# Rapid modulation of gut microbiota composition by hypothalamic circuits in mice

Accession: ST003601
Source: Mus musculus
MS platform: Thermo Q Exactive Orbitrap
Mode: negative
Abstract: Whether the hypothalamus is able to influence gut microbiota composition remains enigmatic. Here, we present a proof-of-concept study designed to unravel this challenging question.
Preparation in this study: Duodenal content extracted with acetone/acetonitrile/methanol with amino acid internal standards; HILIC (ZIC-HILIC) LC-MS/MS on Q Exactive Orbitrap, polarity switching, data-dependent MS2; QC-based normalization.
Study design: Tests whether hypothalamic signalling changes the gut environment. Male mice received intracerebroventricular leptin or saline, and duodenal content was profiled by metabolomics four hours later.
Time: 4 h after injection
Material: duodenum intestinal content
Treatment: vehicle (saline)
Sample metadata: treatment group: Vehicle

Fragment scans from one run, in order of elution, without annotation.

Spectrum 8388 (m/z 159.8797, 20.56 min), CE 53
{"peakList": [[61.988, 999], [91.990, 504], [118.143, 265], [141.869, 685], [159.881, 356]]}

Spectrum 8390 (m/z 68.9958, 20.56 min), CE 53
{"peakList": [[69.009, 999]]}

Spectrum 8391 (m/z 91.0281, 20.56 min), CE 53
{"peakList": [[52.938, 693], [53.015, 849], [60.116, 752], [60.790, 738], [63.397, 820], [74.646, 999], [82.282, 923]]}

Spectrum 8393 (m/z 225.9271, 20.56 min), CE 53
{"peakList": [[55.025, 63], [61.988, 999], [62.062, 70], [78.897, 80], [82.070, 69], [116.873, 90]]}

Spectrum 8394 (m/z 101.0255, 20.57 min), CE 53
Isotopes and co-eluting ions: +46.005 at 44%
{"peakList": [[59.197, 867], [74.098, 916], [80.674, 999]]}

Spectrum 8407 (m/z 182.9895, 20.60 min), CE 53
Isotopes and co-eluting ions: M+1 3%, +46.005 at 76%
{"peakList": [[68.996, 999], [112.987, 245]]}

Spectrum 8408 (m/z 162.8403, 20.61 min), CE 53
{"peakList": [[57.610, 24], [58.773, 22], [61.988, 45], [63.463, 26], [74.347, 21], [81.724, 29], [84.577, 27], [94.550, 32], [151.865, 27], [162.841, 999]]}

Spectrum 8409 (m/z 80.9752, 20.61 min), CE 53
{"peakList": [[51.435, 999], [66.185, 955]]}

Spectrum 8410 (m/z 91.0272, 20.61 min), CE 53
{"peakList": [[51.788, 759], [83.550, 934], [85.654, 999]]}

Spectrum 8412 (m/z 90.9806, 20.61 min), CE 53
{"peakList": [[60.906, 863], [71.814, 911], [81.317, 999]]}

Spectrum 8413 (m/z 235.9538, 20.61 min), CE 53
{"peakList": [[61.988, 999], [83.662, 47], [91.990, 120], [125.205, 46], [136.441, 48], [156.414, 45], [180.063, 43], [214.500, 53]]}

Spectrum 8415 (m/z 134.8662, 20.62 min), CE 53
{"peakList": [[65.015, 446], [89.025, 343], [91.990, 294], [92.026, 999], [134.867, 762]]}

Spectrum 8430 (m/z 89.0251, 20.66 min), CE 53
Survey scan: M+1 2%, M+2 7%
{"peakList": [[54.899, 12], [55.023, 15], [56.072, 14], [60.923, 14], [67.022, 13], [71.014, 19], [87.009, 31], [89.025, 999]]}

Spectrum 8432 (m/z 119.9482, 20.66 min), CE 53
{"peakList": [[58.202, 54], [61.988, 999], [64.128, 58], [65.175, 64], [66.939, 60], [70.956, 70], [82.770, 64]]}

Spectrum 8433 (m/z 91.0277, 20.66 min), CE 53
{"peakList": [[50.012, 719], [51.532, 749], [55.658, 922], [56.232, 931], [66.125, 902], [72.067, 999]]}

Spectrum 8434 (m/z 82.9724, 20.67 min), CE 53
{"peakList": [[55.444, 869], [60.085, 823], [60.965, 999], [61.196, 957], [75.448, 952]]}

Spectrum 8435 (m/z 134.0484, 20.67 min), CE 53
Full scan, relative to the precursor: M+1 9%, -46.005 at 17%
{"peakList": [[51.075, 141], [53.997, 127], [56.938, 160], [103.124, 161], [107.038, 386], [134.049, 999]]}

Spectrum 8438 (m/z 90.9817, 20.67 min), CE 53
{"peakList": [[53.377, 699], [59.985, 903], [76.055, 947], [76.423, 821], [77.023, 845], [77.810, 999]]}

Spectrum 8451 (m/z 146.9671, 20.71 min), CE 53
{"peakList": [[61.988, 999]]}

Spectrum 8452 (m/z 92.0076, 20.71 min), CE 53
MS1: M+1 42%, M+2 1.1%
{"peakList": [[51.405, 774], [56.058, 738], [58.328, 740], [73.442, 999], [84.595, 822], [85.213, 836]]}

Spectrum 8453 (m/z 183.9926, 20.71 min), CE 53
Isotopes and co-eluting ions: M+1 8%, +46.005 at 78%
{"peakList": [[57.976, 354], [68.996, 999], [69.999, 527], [112.987, 77], [113.990, 118], [157.966, 107], [158.095, 79]]}

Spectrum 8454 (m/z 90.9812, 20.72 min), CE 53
{"peakList": [[50.480, 999], [65.817, 807], [79.840, 965]]}

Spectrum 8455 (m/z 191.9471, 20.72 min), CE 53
{"peakList": [[145.864, 999], [163.874, 466]]}

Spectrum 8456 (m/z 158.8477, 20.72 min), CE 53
{"peakList": [[51.436, 368], [59.837, 385], [60.418, 370], [61.827, 463], [62.042, 381], [66.584, 359], [91.991, 448], [92.549, 485], [109.507, 467], [117.497, 484], [143.229, 417], [152.777, 443], [158.848, 999]]}

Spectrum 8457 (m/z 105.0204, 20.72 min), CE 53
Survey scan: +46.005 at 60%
{"peakList": [[57.012, 116], [59.014, 999], [83.963, 136], [105.020, 142]]}

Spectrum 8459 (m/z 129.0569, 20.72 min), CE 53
{"peakList": [[62.242, 126], [84.944, 999]]}

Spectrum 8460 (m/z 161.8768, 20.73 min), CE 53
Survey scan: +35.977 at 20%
{"peakList": [[51.067, 351], [53.038, 294], [54.068, 308], [97.999, 542], [117.066, 431], [143.867, 999], [161.878, 630]]}

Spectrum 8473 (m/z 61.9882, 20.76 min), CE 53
{"peakList": [[61.988, 999]]}

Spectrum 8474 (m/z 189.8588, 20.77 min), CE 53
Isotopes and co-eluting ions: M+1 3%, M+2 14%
{"peakList": [[61.988, 999], [143.866, 571], [161.877, 411], [189.859, 58]]}

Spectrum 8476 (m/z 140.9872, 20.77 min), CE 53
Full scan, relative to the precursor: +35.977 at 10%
{"peakList": [[58.200, 769], [63.458, 616], [67.997, 703], [79.631, 655], [91.989, 999], [106.869, 713]]}

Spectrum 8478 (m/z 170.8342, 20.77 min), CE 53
{"peakList": [[64.058, 305], [74.987, 284], [78.960, 406], [91.990, 452], [126.883, 999], [141.072, 306]]}

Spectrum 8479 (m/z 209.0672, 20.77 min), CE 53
{"peakList": [[60.591, 111], [61.988, 999], [64.609, 100], [65.326, 102], [69.624, 117], [74.112, 103], [81.893, 99], [196.851, 112]]}

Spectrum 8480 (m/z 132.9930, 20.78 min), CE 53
{"peakList": [[51.035, 161], [51.895, 151], [68.996, 999], [91.990, 284], [98.858, 187], [106.881, 179]]}

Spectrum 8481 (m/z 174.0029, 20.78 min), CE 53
{"peakList": [[50.426, 111], [59.896, 117], [61.988, 999], [62.626, 131], [67.176, 130], [106.264, 146], [128.037, 206], [147.668, 136], [168.261, 145]]}

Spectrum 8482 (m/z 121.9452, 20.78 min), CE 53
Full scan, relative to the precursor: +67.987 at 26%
{"peakList": [[61.988, 999], [66.035, 193], [87.997, 151], [94.031, 409]]}

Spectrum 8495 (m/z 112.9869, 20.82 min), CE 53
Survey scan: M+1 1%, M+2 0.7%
{"peakList": [[68.996, 999]]}

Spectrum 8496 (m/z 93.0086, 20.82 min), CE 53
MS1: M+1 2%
{"peakList": [[50.123, 512], [51.004, 620], [66.049, 519], [67.532, 557], [93.010, 999]]}

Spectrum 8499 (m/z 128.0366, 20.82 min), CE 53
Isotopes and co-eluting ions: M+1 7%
{"peakList": [[95.976, 80], [125.870, 84], [128.037, 999]]}

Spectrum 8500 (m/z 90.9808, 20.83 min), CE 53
{"peakList": [[57.664, 780], [59.322, 965], [63.235, 999], [84.400, 957]]}

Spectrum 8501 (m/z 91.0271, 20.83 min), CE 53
{"peakList": [[53.965, 917], [55.185, 891], [70.238, 869], [87.679, 999]]}

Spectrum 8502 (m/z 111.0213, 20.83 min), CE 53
{"peakList": [[78.960, 725], [89.984, 579], [91.992, 740], [111.021, 999]]}

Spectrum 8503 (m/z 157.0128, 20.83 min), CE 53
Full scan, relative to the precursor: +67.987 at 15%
{"peakList": [[52.092, 305], [54.043, 312], [66.351, 333], [89.025, 999], [91.989, 434], [144.492, 390]]}

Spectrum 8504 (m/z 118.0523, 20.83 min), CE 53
{"peakList": [[72.010, 999], [74.025, 826], [80.888, 795], [91.993, 880]]}

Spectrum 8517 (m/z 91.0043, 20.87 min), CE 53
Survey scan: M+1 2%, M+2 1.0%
{"peakList": [[53.105, 905], [54.231, 912], [56.415, 902], [57.878, 944], [58.671, 823], [70.855, 925], [72.128, 908], [86.735, 999]]}

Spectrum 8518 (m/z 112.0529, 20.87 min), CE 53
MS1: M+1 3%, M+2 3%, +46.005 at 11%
{"peakList": [[80.076, 44], [91.991, 75], [102.866, 46], [112.053, 999]]}

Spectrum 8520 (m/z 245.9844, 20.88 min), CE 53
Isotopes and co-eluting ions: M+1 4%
{"peakList": [[61.988, 999]]}

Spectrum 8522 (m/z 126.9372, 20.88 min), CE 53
{"peakList": [[72.875, 91], [82.946, 999], [91.990, 149], [100.976, 83], [104.893, 91], [113.002, 92], [117.840, 90]]}

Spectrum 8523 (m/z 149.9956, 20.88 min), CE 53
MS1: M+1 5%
{"peakList": [[51.453, 838], [64.029, 918], [74.951, 813], [79.444, 873], [82.193, 793], [91.992, 999], [119.566, 943]]}

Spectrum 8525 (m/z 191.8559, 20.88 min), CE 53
{"peakList": [[61.988, 999], [145.863, 257], [163.874, 170]]}

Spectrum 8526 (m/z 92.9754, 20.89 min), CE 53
{"peakList": [[52.718, 772], [58.684, 874], [63.946, 787], [90.905, 999]]}

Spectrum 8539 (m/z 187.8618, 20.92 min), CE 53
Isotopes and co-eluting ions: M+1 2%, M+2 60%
{"peakList": [[61.988, 999], [141.869, 627], [159.880, 412], [187.862, 59]]}

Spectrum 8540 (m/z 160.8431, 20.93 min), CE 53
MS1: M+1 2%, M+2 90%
{"peakList": [[59.014, 23], [73.029, 31], [91.993, 29], [160.843, 999]]}

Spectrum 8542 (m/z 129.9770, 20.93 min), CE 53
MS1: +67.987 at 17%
{"peakList": [[61.988, 999]]}

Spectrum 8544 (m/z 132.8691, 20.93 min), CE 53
{"peakList": [[68.996, 634], [77.981, 144], [83.866, 141], [115.006, 158], [132.869, 999]]}

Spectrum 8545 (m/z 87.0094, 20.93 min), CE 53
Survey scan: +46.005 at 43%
{"peakList": [[52.087, 237], [61.141, 264], [66.829, 347], [73.578, 258], [76.904, 255], [87.010, 999]]}

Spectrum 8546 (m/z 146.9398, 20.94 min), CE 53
{"peakList": [[61.988, 999]]}

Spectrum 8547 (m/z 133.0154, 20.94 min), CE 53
{"peakList": [[51.058, 164], [68.996, 999], [91.992, 302]]}

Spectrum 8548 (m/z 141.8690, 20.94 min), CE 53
{"peakList": [[54.562, 691], [64.002, 828], [66.001, 839], [71.195, 761], [86.729, 815], [87.721, 937], [91.993, 999], [106.448, 882]]}

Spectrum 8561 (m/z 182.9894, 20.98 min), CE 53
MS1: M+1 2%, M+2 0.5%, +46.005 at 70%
{"peakList": [[68.996, 999], [112.987, 257]]}

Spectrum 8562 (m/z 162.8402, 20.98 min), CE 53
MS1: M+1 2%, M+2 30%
{"peakList": [[57.305, 19], [57.832, 19], [59.540, 18], [61.988, 68], [83.585, 19], [86.758, 22], [136.031, 27], [162.841, 999]]}

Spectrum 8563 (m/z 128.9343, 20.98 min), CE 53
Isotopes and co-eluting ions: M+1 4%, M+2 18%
{"peakList": [[84.944, 999], [85.030, 209], [91.987, 180], [91.992, 380]]}

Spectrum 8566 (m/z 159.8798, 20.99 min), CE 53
{"peakList": [[61.989, 539], [91.989, 401], [141.869, 999], [154.922, 153], [159.881, 651]]}

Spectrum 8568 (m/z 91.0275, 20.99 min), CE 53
{"peakList": [[52.721, 742], [72.730, 816], [77.253, 999]]}

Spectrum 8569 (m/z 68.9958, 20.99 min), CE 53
{"peakList": [[50.780, 993], [60.743, 981], [61.589, 999], [64.441, 830]]}

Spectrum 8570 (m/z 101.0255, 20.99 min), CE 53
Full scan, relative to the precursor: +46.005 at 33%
{"peakList": [[51.112, 864], [52.678, 921], [55.038, 926], [73.992, 999], [76.596, 978]]}

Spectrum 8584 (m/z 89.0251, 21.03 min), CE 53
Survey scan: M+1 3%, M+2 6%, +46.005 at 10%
{"peakList": [[51.947, 14], [73.099, 16], [84.081, 15], [87.009, 21], [89.025, 999]]}

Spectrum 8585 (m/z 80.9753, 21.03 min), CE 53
{"peakList": [[53.890, 849], [59.736, 827], [64.613, 999]]}

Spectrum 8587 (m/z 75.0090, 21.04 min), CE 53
{"peakList": [[54.544, 88], [75.009, 999]]}

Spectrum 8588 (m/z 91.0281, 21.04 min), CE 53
{"peakList": [[59.250, 879], [76.637, 999]]}

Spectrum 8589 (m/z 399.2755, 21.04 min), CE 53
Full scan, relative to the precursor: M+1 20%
{"peakList": [[60.955, 479], [66.089, 445], [91.991, 999], [108.037, 462], [253.071, 537], [389.259, 535]]}

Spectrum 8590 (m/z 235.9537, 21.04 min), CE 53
{"peakList": [[54.478, 53], [58.803, 57], [61.988, 999], [62.843, 57], [109.917, 59]]}

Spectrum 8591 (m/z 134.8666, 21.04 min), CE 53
{"peakList": [[65.015, 467], [66.010, 103], [89.025, 318], [92.026, 999], [98.125, 82], [134.867, 588]]}

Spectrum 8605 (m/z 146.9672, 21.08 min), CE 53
{"peakList": [[61.988, 999]]}

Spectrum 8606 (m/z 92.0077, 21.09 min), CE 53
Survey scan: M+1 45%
{"peakList": [[51.252, 762], [51.288, 702], [76.595, 897], [78.734, 897], [78.972, 999]]}

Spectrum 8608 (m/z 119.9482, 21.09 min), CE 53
{"peakList": [[53.969, 46], [57.265, 43], [61.988, 999], [70.325, 45], [77.683, 42]]}

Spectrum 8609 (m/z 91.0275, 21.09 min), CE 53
{"peakList": [[57.530, 883], [64.722, 999], [64.725, 875], [65.963, 891], [75.195, 899]]}

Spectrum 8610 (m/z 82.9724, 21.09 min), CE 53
{"peakList": [[78.980, 999]]}

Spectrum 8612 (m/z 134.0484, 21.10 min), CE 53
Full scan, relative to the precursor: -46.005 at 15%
{"peakList": [[61.056, 184], [63.004, 174], [68.006, 186], [82.072, 192], [82.969, 183], [92.026, 294], [107.038, 494], [134.049, 999]]}

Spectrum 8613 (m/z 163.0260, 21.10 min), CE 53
{"peakList": [[52.429, 200], [54.221, 201], [61.988, 999], [100.250, 273], [112.086, 321], [112.729, 256], [124.240, 285]]}

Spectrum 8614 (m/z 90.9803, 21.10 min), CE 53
{"peakList": [[54.432, 894], [64.154, 910], [75.157, 999]]}

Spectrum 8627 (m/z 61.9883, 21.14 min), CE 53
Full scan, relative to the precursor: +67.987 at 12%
{"peakList": [[61.988, 999]]}

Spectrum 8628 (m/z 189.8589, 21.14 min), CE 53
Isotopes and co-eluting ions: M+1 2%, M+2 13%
{"peakList": [[61.988, 999], [143.867, 607], [161.877, 410], [189.859, 50]]}

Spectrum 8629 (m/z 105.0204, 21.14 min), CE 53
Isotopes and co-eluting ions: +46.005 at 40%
{"peakList": [[53.331, 60], [59.014, 999], [91.993, 67], [105.021, 96]]}

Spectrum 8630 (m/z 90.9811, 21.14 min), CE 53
{"peakList": [[51.330, 737], [52.901, 672], [63.582, 821], [70.590, 741], [85.050, 999], [87.123, 796]]}

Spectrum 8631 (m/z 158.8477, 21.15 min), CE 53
{"peakList": [[62.514, 209], [89.630, 268], [91.991, 519], [96.588, 203], [111.811, 214], [142.882, 223], [158.848, 999]]}

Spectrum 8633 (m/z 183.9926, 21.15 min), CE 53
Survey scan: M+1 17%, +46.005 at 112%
{"peakList": [[57.976, 361], [61.930, 87], [68.996, 999], [69.999, 656], [83.086, 79], [113.990, 242]]}

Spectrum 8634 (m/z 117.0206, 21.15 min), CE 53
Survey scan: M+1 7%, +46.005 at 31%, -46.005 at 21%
{"peakList": [[50.553, 429], [57.438, 419], [59.014, 999], [69.705, 505], [101.911, 504], [108.645, 518]]}

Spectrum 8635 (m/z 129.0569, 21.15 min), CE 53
{"peakList": [[53.417, 115], [84.944, 999], [91.215, 150], [91.991, 382], [98.817, 155], [103.308, 169]]}

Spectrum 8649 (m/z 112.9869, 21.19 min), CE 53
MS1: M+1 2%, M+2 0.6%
{"peakList": [[68.996, 999]]}

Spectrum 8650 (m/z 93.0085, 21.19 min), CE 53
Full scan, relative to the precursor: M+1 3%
{"peakList": [[55.846, 806], [60.221, 917], [61.295, 999], [63.804, 994], [84.322, 993], [90.560, 936]]}

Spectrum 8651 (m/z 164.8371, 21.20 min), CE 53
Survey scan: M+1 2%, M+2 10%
{"peakList": [[69.007, 72], [78.959, 110], [91.990, 101], [96.961, 111], [107.056, 80], [108.938, 76], [164.837, 999]]}
